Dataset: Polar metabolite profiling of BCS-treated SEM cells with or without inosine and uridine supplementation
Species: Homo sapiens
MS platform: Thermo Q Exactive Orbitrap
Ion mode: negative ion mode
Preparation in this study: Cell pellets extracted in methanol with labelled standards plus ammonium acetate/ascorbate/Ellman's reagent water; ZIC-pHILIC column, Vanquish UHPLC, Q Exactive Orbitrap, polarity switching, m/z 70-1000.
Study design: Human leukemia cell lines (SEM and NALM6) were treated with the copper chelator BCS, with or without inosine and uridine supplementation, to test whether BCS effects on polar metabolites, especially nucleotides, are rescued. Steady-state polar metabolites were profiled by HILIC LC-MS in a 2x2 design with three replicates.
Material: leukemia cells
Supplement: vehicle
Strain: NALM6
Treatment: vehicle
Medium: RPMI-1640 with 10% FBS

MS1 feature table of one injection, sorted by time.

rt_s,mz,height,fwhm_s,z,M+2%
595,212.974,7.9e4,6,-,-
596,537.053,6.1e5,12,-,-
596,409.032,2.6e5,7,-,-
596,257.030,2.2e5,17,-,-
597,188.983,1.6e5,15,-,-
598,249.062,2.9e5,17,-,-
598,122.993,1.7e5,20,-,-
598,322.050,1.7e5,9,-,-
598,200.987,1.5e5,34,-,-
598,502.951,1.1e5,14,-,-
599,381.038,1.7e5,8,-,-
599,177.041,1.6e5,35,-,-
600,217.036,8.7e5,19,-,-
600,71.014,6.2e5,12,-,-
600,459.000,5.0e5,12,-,-
600,531.083,2.7e5,9,-,-
600,324.066,2.3e5,35,-,-
600,213.041,2.0e5,10,-,-
600,427.030,2.0e5,6,-,-
600,99.007,1.5e5,6,-,-
602,379.088,3.7e5,82,-,-
602,197.010,1.9e5,12,-,-
602,129.057,1.2e5,16,-,-
603,452.992,6.1e5,7,-,-
603,273.025,4.9e5,20,-,-
603,423.247,2.8e5,20,-,-
603,74.001,1.3e5,17,-,-
604,87.009,1.6e6,12,-,-
604,795.055,2.9e5,7,-,-
604,477.069,2.4e5,26,-,-
604,101.003,2.2e5,22,-,-
604,105.509,2.1e5,7,-,-
604,129.032,2.0e5,41,-,-
605,307.048,1.5e6,34,-,-
605,228.997,1.3e6,49,-,-
605,332.062,6.5e5,14,-,-
605,105.758,6.1e5,30,-,-
605,423.256,5.6e5,19,-,-
605,422.793,5.2e5,20,-,-
605,88.986,4.0e5,26,-,-
605,306.051,3.6e5,27,-,-
605,218.024,3.3e5,10,-,-
605,101.005,2.5e5,31,-,-
605,713.505,2.4e5,22,-,-
605,533.205,1.9e5,12,-,-
605,86.001,1.9e5,15,-,-
605,114.057,1.3e5,8,-,-
606,438.982,1.7e6,14,-,-
606,279.052,1.5e6,47,-,-
606,534.970,1.3e6,12,1,-
606,72.993,1.1e6,10,-,-
606,135.014,4.8e5,13,-,-
606,261.025,4.5e5,17,-,-
606,311.062,3.6e5,17,-,-
606,76.012,1.9e5,12,-,-
606,372.003,1.9e5,6,-,-
607,135.021,7.1e5,17,-,-
607,89.006,3.7e5,10,-,-
607,131.036,2.1e5,30,-,-
609,135.072,1.6e6,14,-,-
609,134.988,9.8e5,12,-,-
609,122.026,5.4e5,373,-,-
609,437.006,3.3e5,7,-,-
609,207.093,2.9e5,17,-,-
609,198.986,2.3e5,12,-,-
609,965.990,2.0e5,9,-,-
609,81.778,1.9e5,12,-,-
610,157.013,9.3e5,51,-,-
610,168.985,7.1e5,114,-,-
610,282.020,5.5e5,17,-,-
610,267.036,4.0e5,27,-,-
610,289.115,3.7e5,12,-,-
611,99.009,1.4e6,8,-,-
611,135.024,1.4e6,16,-,-
611,422.999,1.2e6,35,-,-
611,134.991,7.5e5,9,-,-
611,422.984,5.8e5,29,-,-
611,207.002,3.4e5,17,-,-
611,290.008,2.5e5,28,-,-
611,81.778,1.9e5,10,-,-
611,86.025,1.8e5,34,-,-
611,439.090,1.5e5,7,-,-
612,264.474,9.6e5,14,2,-
612,78.959,6.9e5,15,-,-
612,392.903,4.9e5,14,-,-
612,602.987,4.0e5,36,-,-
612,158.926,2.6e5,17,-,-
612,135.049,2.4e5,14,-,-
612,396.971,2.2e5,41,-,-
612,417.041,2.1e5,14,-,-
613,529.955,1.2e6,21,1,-
613,367.486,1.0e6,15,2,-
613,134.049,9.4e5,19,-,-
613,278.056,4.0e5,41,-,-
613,228.984,4.0e5,23,-,-
613,195.052,3.9e5,20,-,-
613,331.494,2.3e5,19,-,-
613,243.015,2.0e5,19,-,-
613,394.015,2.0e5,19,-,-
613,519.190,1.9e5,20,-,-
613,139.024,1.7e5,19,-,-
613,177.041,1.3e5,9,-,-
614,402.995,5.4e5,14,-,-
614,281.464,2.3e5,17,-,-
614,322.980,2.0e5,19,-,-
614,389.017,1.9e5,19,-,-
614,319.044,1.3e5,10,-,-
616,379.067,6.3e5,17,-,-
616,121.031,2.1e5,23,-,-
616,176.021,1.4e5,13,-,-
616,326.188,1.2e5,10,-,-
617,528.959,1.7e6,20,-,-
617,516.973,4.4e5,8,-,-
617,256.236,1.8e5,33,-,-
617,563.936,1.5e5,13,-,-
618,364.041,1.1e6,26,1,-
618,587.979,3.0e5,19,-,-
618,130.016,1.3e5,17,-,-
619,309.046,1.3e6,17,-,-
619,101.025,7.2e5,127,-,-
619,283.264,4.7e5,6,-,-
619,545.968,4.0e5,19,-,-
619,189.022,3.4e5,13,-,-
619,307.034,1.6e5,15,-,-
619,114.021,1.5e5,66,-,-
619,76.012,1.1e5,9,-,-
619,188.021,9.5e4,10,-,-
620,87.009,1.3e6,7,-,-
620,99.009,1.3e6,7,-,-
620,132.032,4.6e5,13,-,-
620,188.983,2.4e5,21,-,-
620,407.083,1.8e5,10,-,-
620,199.171,1.7e5,21,-,-
620,291.036,1.1e5,17,-,-
621,757.968,2.7e5,8,-,-
621,308.979,2.4e5,14,-,-
621,140.037,2.3e5,31,-,-
621,112.005,2.2e5,23,-,-
621,164.029,1.8e5,24,-,-
622,259.022,7.4e5,14,-,-
622,467.046,2.8e5,15,-,-
622,128.000,1.9e5,43,-,-
622,263.058,1.7e5,20,-,-
622,227.202,1.5e5,14,-,-
622,131.000,1.0e5,32,-,-
622,215.020,8.8e4,13,-,-
624,127.005,1.8e6,12,-,-
624,112.989,9.6e5,45,-,-
624,247.046,1.6e5,34,-,-
624,84.009,1.5e5,20,-,-
624,368.966,1.3e5,28,-,-
624,129.040,9.4e4,14,-,-
625,381.037,4.4e5,28,-,-
625,175.037,3.8e5,13,-,-
625,281.051,1.7e5,24,-,-
625,197.003,1.7e5,24,-,-
625,580.026,1.6e5,10,-,-
625,310.050,1.6e5,24,-,-
625,248.973,1.4e5,30,-,-
626,372.003,3.4e5,14,-,-
626,275.013,1.5e5,35,-,-
626,395.028,1.5e5,9,-,-
626,85.004,1.2e5,32,-,-
626,373.101,8.8e4,9,-,-
627,134.990,6.7e5,15,-,-
627,205.036,1.7e5,16,-,-
628,135.072,5.4e5,9,-,-
628,263.041,3.0e5,19,-,-
628,362.994,2.0e5,33,-,-
628,135.050,1.1e5,23,-,-
628,303.083,9.7e4,11,-,-
628,538.072,9.6e4,11,-,-
628,307.029,9.1e4,12,-,-
629,341.073,1.3e6,16,1,-
629,87.009,9.7e5,7,-,-
629,295.885,2.0e5,34,-,-
629,465.088,1.7e5,20,-,-
629,299.041,1.6e5,15,-,-
629,357.970,1.6e5,20,-,-
629,137.026,1.4e5,40,-,-
629,232.041,1.0e5,29,-,-
629,189.041,1.0e5,11,-,-
629,168.031,1.0e5,21,-,-
629,219.176,1.0e5,10,-,-
629,145.052,1.0e5,41,-,-
629,422.959,9.6e4,17,-,-
631,127.005,1.6e6,30,-,-
631,539.069,3.6e5,17,-,-
631,449.038,1.7e5,27,-,-
631,422.967,1.3e5,11,-,-
631,206.031,1.2e5,26,-,-
631,115.041,1.0e5,94,-,-
631,92.027,7.8e4,11,-,-
632,468.066,2.9e5,14,-,-
632,399.042,1.6e5,38,-,-
632,261.062,1.2e5,55,-,-
632,395.083,1.2e5,42,-,-
632,134.026,1.1e5,25,-,-
632,82.961,8.6e4,14,-,-
633,426.030,3.7e5,22,-,-
